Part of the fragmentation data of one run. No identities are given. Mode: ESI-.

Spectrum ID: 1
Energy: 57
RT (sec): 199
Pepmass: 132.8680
60.526 [2]
62.838 [2]
95.334 [1]
107.360 [1]
116.603 [2]
132.868 [100]
END

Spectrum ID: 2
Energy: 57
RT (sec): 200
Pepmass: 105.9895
51.519 [2]
53.022 [2]
56.409 [2]
56.662 [2]
59.996 [100]
105.989 [12]
END

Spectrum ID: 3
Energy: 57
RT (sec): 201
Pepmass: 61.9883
61.988 [100]
END

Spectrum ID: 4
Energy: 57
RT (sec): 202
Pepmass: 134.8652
52.348 [1]
53.501 [1]
53.770 [2]
61.504 [1]
62.587 [1]
62.697 [1]
101.431 [1]
107.691 [1]
134.865 [100]
END

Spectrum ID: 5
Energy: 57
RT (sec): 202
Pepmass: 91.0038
53.049 [78]
56.903 [97]
59.046 [96]
62.920 [82]
64.916 [74]
69.982 [93]
70.051 [81]
73.094 [87]
80.100 [97]
83.984 [96]
84.008 [99]
86.908 [100]
END

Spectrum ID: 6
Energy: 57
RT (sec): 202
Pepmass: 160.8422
61.988 [4]
99.926 [7]
116.929 [25]
142.926 [4]
160.842 [100]
END

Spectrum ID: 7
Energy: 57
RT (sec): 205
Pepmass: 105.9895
58.724 [2]
59.128 [2]
59.996 [100]
68.269 [2]
89.890 [2]
105.989 [13]
END

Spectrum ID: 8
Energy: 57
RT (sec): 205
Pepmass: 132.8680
59.014 [3]
88.881 [2]
120.052 [2]
132.868 [100]
END

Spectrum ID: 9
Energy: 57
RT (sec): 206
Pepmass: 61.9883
61.988 [100]
END

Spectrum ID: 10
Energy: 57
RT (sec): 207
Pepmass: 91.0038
51.236 [77]
64.292 [87]
71.145 [93]
81.501 [100]
END

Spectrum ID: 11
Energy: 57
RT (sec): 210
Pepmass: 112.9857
68.996 [100]
112.985 [4]
END

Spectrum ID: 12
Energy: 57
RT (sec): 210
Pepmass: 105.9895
59.996 [100]
64.925 [2]
68.014 [2]
88.092 [2]
105.989 [11]
END

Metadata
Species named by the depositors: Eggerthella lenta
Mass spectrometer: Thermo Q Exactive HF hybrid Orbitrap
This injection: chromatography: HILIC; ACQUITY UPLC BEH Amide (150 x 2.1mm,1.7um); material: Bacterial culture supernatant; time point: TP4; time: 56; strain: c
Title: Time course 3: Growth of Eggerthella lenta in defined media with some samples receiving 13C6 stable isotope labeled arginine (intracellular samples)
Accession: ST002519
